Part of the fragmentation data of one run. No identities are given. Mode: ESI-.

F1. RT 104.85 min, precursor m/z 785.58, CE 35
342.29|29 384.85|39 415.18|38
419.67|72 454.18|210 455.63|127
456.25|999 457.23|35 458.29|131
475.24|65 699.48|266 727.78|76
742.94|75 748.61|97 750.22|119
751.65|35 768.77|48 771.54|75

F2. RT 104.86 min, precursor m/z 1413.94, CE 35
1322.97|999 1344.82|711

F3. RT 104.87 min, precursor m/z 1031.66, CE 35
605.27|210 693.66|165 924.14|352
945.65|344 950.73|261 968.69|450
970.96|201 973.67|755 974.37|253
984.86|411 989.68|170 991.91|338
993.36|534 997.68|306 1004.98|262
1011.78|282 1012.72|875 1013.92|999

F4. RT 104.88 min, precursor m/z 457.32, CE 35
203.09|13 205.02|29 283.35|999
337.56|29 340.43|34 365.20|185
368.59|40 369.54|63 393.12|11
413.51|189 419.33|16 429.59|17
439.67|11

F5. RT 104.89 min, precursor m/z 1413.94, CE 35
546.90|184 677.06|527 955.22|999
1055.92|541

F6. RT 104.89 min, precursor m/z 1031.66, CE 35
695.71|201 722.55|367 726.74|273
779.71|999 931.67|908 959.13|109
971.34|599 991.75|406 1011.71|679
1012.87|966 1014.16|624 1015.98|638

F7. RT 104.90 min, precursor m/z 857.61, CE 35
291.01|534 420.32|999 599.53|221
742.00|282 783.93|500 796.04|246
797.88|599 814.13|372

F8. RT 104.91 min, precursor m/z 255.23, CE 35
96.88|16 99.04|18 141.25|28
166.93|24 183.45|27 197.26|18
211.03|144 215.00|27 226.97|25
235.06|65 237.21|999 255.26|858

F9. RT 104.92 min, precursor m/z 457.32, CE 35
283.37|999 321.58|44 357.33|57
365.77|30 369.42|40 385.16|32
387.14|12 392.09|23 413.44|153
421.28|23 439.64|19 441.51|18

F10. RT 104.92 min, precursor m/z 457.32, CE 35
202.91|19 205.39|21 251.06|113
283.33|999 284.61|51 291.34|24
321.61|32 343.34|23 357.34|52
365.38|124 369.53|38 371.15|18
385.13|36 387.47|65 413.43|309
414.42|78 439.48|45 443.13|30

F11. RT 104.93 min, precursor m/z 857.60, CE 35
667.42|82 687.71|440 740.78|459
775.84|215 813.58|149 814.29|211
840.20|999

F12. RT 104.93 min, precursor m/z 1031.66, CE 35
364.01|218 532.61|479 855.49|395
860.92|492 885.94|572 920.17|202
943.74|169 960.16|932 971.38|385
971.98|537 995.40|914 1011.98|496
1013.48|999

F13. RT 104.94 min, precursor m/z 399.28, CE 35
255.23|999 327.30|393

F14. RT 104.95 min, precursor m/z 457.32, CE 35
173.19|49 205.12|147 251.06|59
283.32|999 284.51|65 307.52|28
369.53|32 385.42|229 386.39|42
387.25|99 388.59|42 389.69|55
413.45|726 414.83|135 421.39|94
427.54|29 439.40|168 443.47|61

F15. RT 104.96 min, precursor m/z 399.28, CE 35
255.27|999 327.26|429

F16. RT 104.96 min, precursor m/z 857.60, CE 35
363.54|637 441.55|120 601.92|121
634.91|204 713.23|360 716.83|449
741.62|251 778.01|303 800.31|287
812.91|212 813.88|999 827.71|407
839.95|565

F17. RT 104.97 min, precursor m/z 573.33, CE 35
283.43|28 361.56|11 401.33|28
453.31|999 454.37|760 493.53|18
512.42|54 513.23|195 514.38|154
519.49|313 520.45|254 529.62|16
537.56|17 555.56|112 556.59|80

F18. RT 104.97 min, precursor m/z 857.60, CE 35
344.36|117 441.34|105 473.31|213
531.31|54 535.74|294 652.46|98
660.91|94 715.90|72 758.06|178
770.30|63 779.76|94 782.50|257
786.51|168 814.92|224 822.68|999
830.47|81 839.33|179 840.18|109

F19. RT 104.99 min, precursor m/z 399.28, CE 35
255.25|999 327.26|405

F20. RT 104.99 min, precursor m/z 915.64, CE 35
397.19|173 501.48|165 587.89|99
591.56|232 658.62|71 753.43|999
754.74|487 773.90|131 785.71|207
829.80|58 853.64|197 872.13|229
886.82|279 897.49|400 898.25|490
900.47|98

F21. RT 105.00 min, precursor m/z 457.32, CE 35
202.96|197 204.86|106 251.28|219
283.27|822 284.32|86 365.39|161
385.21|787 386.14|398 387.51|379
388.30|106 389.19|129 389.97|85
413.48|999 414.50|256 415.97|280
417.47|65 440.25|97 441.74|70

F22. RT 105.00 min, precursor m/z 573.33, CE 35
283.26|12 453.32|999 454.35|33
513.09|255 514.37|22 519.47|209
520.46|61 555.55|32 556.61|18

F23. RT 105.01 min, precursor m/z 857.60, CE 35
377.18|58 397.44|56 441.85|27
455.98|31 458.26|135 517.23|25
579.61|25 769.77|23 777.85|42
785.96|113 814.65|79 822.36|999
822.98|18 840.32|105 842.09|54

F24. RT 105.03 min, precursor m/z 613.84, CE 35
551.62|999

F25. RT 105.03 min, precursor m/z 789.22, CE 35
305.16|12 441.61|28 456.30|331
457.24|250 458.24|999 459.26|137
460.38|93 542.39|27 717.90|76
727.55|39 743.68|32 750.73|138
751.49|87 752.49|66 753.59|36
773.53|42

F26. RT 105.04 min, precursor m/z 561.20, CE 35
415.28|520 418.32|447 461.34|999
489.19|318

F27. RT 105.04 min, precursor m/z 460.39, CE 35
276.14|555 386.22|355 443.37|999
445.22|582 455.39|298

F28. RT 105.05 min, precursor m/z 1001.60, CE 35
670.49|382 678.82|247 911.43|999
958.16|950

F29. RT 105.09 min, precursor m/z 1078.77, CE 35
748.87|223 749.57|275 750.48|999
800.02|20 844.74|26 866.52|18
922.57|78 988.91|33 989.64|43
1011.03|83 1012.11|69 1034.20|78
1044.00|17

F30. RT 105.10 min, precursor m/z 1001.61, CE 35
371.83|250 574.84|209 657.39|141
670.52|409 743.90|239 751.83|140
765.54|120 796.47|187 810.14|175
884.55|315 887.75|82 909.53|282
939.78|999 943.36|81 954.71|146
956.30|90 965.31|82 978.48|166

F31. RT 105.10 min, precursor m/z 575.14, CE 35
428.27|15 457.22|27 484.12|16
484.79|13 487.11|16 500.01|10
501.15|161 506.82|39 514.23|13
518.59|11 519.21|38 529.03|46
531.04|999 531.89|10 546.00|14
556.67|12 565.35|10

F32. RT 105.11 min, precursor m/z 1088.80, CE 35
605.19|257 836.56|328 893.17|798
905.59|981 943.33|334 953.56|400
954.65|320 968.10|640 971.37|654
1001.42|390 1013.14|298 1016.16|330
1043.74|999 1055.36|654 1057.15|926
1060.21|517 1071.03|455 1079.53|327

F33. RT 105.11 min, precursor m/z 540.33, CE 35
374.80|125 388.96|270 420.24|180
421.00|999 434.83|140 448.86|207
466.17|68 466.91|327 480.56|484
494.13|169 494.88|467 495.97|179
496.84|329 509.81|110 517.28|122
518.56|82 521.80|91 523.06|67

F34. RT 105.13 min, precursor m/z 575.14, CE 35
457.18|35 484.11|25 484.99|17
485.88|17 487.17|15 500.21|29
501.18|156 501.99|15 506.75|79
514.72|23 517.60|18 519.11|25
528.76|60 529.58|19 531.04|999
544.26|27 545.15|17 556.79|24

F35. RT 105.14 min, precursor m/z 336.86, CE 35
146.82|151 190.82|999 261.88|11
262.74|38 274.93|12 276.03|53
276.98|17 280.94|14 291.01|31
292.79|729 306.93|20 318.68|13

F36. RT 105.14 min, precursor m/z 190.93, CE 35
146.84|999

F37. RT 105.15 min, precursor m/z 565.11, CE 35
477.06|97 490.63|135 491.24|143
496.65|48 504.48|213 505.62|47
509.13|62 516.85|135 518.95|147
520.17|151 521.05|999 521.85|42
526.99|26 529.25|28 534.90|78
535.94|55 540.84|28 546.78|96

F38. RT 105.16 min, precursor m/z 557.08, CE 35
334.97|353 377.12|62 394.96|89
437.12|993 457.19|84 466.43|83
482.90|58 494.87|82 496.28|223
497.05|999 510.94|169 512.18|129
513.23|500 526.77|74 527.48|64
532.69|67 534.50|61 538.79|88

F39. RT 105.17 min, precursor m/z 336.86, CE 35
146.85|140 188.92|13 190.83|999
262.78|69 274.93|12 276.04|19
290.80|15 292.07|113 292.84|552

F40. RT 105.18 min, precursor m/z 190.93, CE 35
146.83|999

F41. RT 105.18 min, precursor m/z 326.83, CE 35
136.85|125 180.84|999 181.92|16
182.86|15 252.85|27 264.93|15
268.83|13 280.94|18 282.78|313
296.93|17 298.80|12 308.87|18

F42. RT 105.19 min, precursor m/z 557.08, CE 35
335.01|344 377.01|75 395.12|84
410.87|42 437.06|750 457.14|46
482.53|142 488.94|41 494.64|80
496.06|152 497.03|999 500.52|43
510.77|166 512.03|66 512.75|227
527.71|57 533.52|63 538.78|87

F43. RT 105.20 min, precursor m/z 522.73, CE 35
376.78|148 432.57|57 446.15|21
447.65|38 448.76|888 465.13|19
466.51|84 475.69|30 476.87|198
478.62|999 479.37|33 484.91|33
492.75|32 494.70|73 499.63|23
504.74|20 505.38|20 513.40|24

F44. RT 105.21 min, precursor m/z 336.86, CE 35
146.83|114 190.91|999 262.85|61
290.91|25 292.73|644

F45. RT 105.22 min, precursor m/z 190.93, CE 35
146.90|999

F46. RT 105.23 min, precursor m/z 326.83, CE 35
136.86|86 180.83|999 252.76|23
264.80|15 268.90|20 282.82|277
309.02|30

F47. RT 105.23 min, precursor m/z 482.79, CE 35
146.66|12 190.85|44 262.78|20
292.85|61 336.87|999 338.90|14
394.80|34 410.93|19 436.11|20
436.93|37 437.69|14 438.70|119
439.85|13 452.18|16 452.98|43
458.50|23 464.64|54 469.23|11

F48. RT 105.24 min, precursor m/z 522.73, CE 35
376.26|27 376.94|175 434.70|25
448.74|999 464.92|27 466.69|67
476.17|41 476.90|161 477.69|114
478.71|997 479.64|35 484.84|24
492.69|32 494.59|59 496.70|22
500.22|37 504.81|81 505.71|28

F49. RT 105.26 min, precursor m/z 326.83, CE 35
136.89|109 180.88|999 182.95|13
252.93|42 264.93|11 282.32|38
282.96|296 296.89|26 298.92|12
308.98|22

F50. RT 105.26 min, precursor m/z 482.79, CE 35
190.90|51 262.92|11 293.06|26
336.75|999 337.50|23 374.96|11
389.94|14 393.11|12 394.81|28
408.84|12 422.07|24 425.00|16
436.18|24 436.83|49 438.73|123
452.96|22 454.61|15 464.62|57

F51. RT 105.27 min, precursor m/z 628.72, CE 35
336.88|320 482.06|181 482.79|999
538.23|115 539.79|48 540.70|63
554.92|109 568.12|59 569.18|54
582.58|104 583.92|69 584.73|180
589.84|57 596.16|48 597.74|73
606.16|44 610.25|72 610.85|93

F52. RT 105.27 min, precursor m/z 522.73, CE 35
376.89|155 447.78|30 448.77|852
464.82|59 466.32|48 476.76|218
478.64|999 483.96|34 486.35|30
491.78|28 492.66|31 494.71|61
498.95|37 500.95|35 504.00|29
504.86|29 513.45|67 514.38|29

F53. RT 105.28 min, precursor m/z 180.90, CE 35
136.79|999

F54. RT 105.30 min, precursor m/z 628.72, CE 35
336.96|262 482.60|999 538.77|98
554.42|167 555.10|66 569.43|132
581.97|75 582.81|195 584.40|379
585.10|72 585.74|110 590.66|74
598.86|77 599.84|102 605.32|280
606.26|159 610.53|297 620.34|86

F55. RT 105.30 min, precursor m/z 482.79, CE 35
190.90|45 292.92|26 334.90|19
336.80|999 394.80|23 408.98|33
436.74|117 438.21|49 438.87|158
452.75|18 454.68|28 455.82|21
458.46|20 460.07|46 461.26|46
464.79|53 473.19|31 473.82|17

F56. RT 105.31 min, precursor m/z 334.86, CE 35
144.83|53 146.92|48 172.88|41
188.91|266 190.91|263 233.03|20
243.99|60 246.84|18 260.91|48
272.89|31 274.97|312 276.84|25
288.86|108 290.83|999 299.78|20
306.90|39 308.77|40 316.74|34

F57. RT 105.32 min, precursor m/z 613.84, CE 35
523.77|814 539.67|184 540.44|183
545.39|223 546.87|224 551.87|245
552.72|181 566.95|168 567.61|631
568.65|447 569.66|999 570.61|241
583.84|757 584.67|348 586.89|239
591.35|558 595.72|342 599.76|242

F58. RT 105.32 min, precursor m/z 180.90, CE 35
136.88|999

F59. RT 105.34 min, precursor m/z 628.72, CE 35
336.81|242 482.65|999 530.25|56
538.72|86 554.77|67 570.73|52
577.92|67 581.66|87 582.66|166
584.21|141 585.37|67 596.90|44
598.63|55 604.84|51 606.13|128
606.91|39 609.65|55 610.78|80

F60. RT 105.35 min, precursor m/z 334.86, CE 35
146.78|40 172.91|29 188.89|281
190.93|296 225.96|32 244.06|60
244.95|48 260.75|30 272.87|65
275.06|327 279.06|25 288.89|92
290.89|999 303.83|46 304.98|35
308.83|60 316.29|43 316.90|26

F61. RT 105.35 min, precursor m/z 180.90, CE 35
136.89|999

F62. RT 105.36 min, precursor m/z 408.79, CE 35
262.93|13 320.88|37 332.84|15
334.88|80 337.27|21 339.59|11
352.59|22 358.97|18 360.31|14
362.70|198 364.82|999 378.83|37
379.71|15 380.73|49 381.93|12
387.07|27 390.84|51 391.81|11

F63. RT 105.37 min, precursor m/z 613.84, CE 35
467.71|279 507.73|282 523.71|657
540.76|442 541.61|364 546.08|458
568.01|714 568.97|260 569.63|999
570.91|346 582.26|231 583.37|307
584.32|249 585.44|568 586.95|266
590.30|345 591.92|233 595.59|585

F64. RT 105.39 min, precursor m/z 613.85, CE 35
507.66|375 523.81|377 526.46|217
539.75|260 542.85|210 553.02|157
555.69|186 562.39|192 567.74|356
568.77|270 569.69|999 570.75|394
571.91|350 582.93|207 586.76|227
590.87|257 595.64|664 598.67|268

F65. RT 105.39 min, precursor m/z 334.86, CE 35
144.76|33 146.85|30 188.96|322
190.93|361 244.08|49 245.06|36
260.78|83 262.81|49 272.86|55
275.07|306 275.95|30 288.73|84
290.89|999 292.83|47 304.89|49
306.76|73 308.91|69 316.94|65

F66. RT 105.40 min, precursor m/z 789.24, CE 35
631.57|196 634.99|404 642.67|372
644.87|513 655.86|208 698.90|356
718.52|238 724.64|485 725.28|271
731.54|424 736.11|456 738.37|217
742.58|999 743.55|231 744.83|687
751.93|346 754.23|339 770.54|264

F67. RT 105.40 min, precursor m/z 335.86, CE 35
145.99|40 184.99|23 188.94|24
189.89|409 190.91|141 192.05|24
261.89|101 275.01|221 276.14|34
279.64|79 289.91|57 291.83|999
292.97|22 303.62|29 305.89|24
308.04|53 308.87|61 317.73|48

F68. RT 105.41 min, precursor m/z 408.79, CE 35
261.91|21 320.90|37 334.72|70
336.75|16 350.81|34 352.01|12
353.10|12 362.88|157 364.72|999
365.48|24 377.65|16 378.81|54
380.56|64 382.00|12 387.40|22
390.87|45 391.70|15 409.03|19

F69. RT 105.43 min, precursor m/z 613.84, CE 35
467.85|159 507.75|169 523.67|294
542.57|153 553.03|123 555.09|126
555.89|165 559.43|139 569.65|999
570.89|275 577.58|202 583.30|301
584.72|273 586.61|132 590.39|360
591.19|281 595.42|528 600.47|118

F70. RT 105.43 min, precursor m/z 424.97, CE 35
306.94|94 334.82|106 336.78|999
352.82|104 355.32|102 369.24|74
378.87|88 380.78|791 381.69|377
389.15|151 392.91|88 395.31|143
397.90|122 403.41|191 405.39|95
406.86|393 407.67|120 410.22|86

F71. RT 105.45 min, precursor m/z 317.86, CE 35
127.96|77 171.85|999 173.78|24
223.14|38 229.88|45 247.29|25
259.81|23 260.91|21 271.84|266
273.85|982 275.07|34 287.82|180
289.86|115 290.86|134 291.76|39
299.92|290 303.80|62 317.56|63

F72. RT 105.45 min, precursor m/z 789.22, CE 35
642.59|524 672.59|463 698.66|730
701.13|277 702.47|368 714.68|300
729.74|333 742.03|282 742.80|471
744.44|635 745.46|999 746.59|386
750.72|545 754.56|458 757.32|706
759.67|472 770.61|566 771.68|534

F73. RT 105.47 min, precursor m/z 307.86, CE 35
161.86|125 219.94|34 233.86|15
235.87|38 237.23|19 243.71|11
245.06|15 259.77|22 262.18|15
263.17|60 263.81|999 265.05|28
268.07|18 275.15|11 277.87|46
280.21|13 289.89|186 307.84|40

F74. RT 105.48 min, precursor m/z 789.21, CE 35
642.66|257 655.48|228 682.96|290
698.53|767 712.97|314 715.01|426
730.57|316 731.52|255 738.31|444
742.61|787 743.46|899 744.53|219
745.64|999 750.86|241 759.47|395
765.59|250 770.78|558 771.64|533

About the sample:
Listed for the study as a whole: food metagenome, blank sample
MS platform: LTQ-FT (Thermo Fisher Scientific)
This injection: organism: food metagenome; food: Bread
Dataset: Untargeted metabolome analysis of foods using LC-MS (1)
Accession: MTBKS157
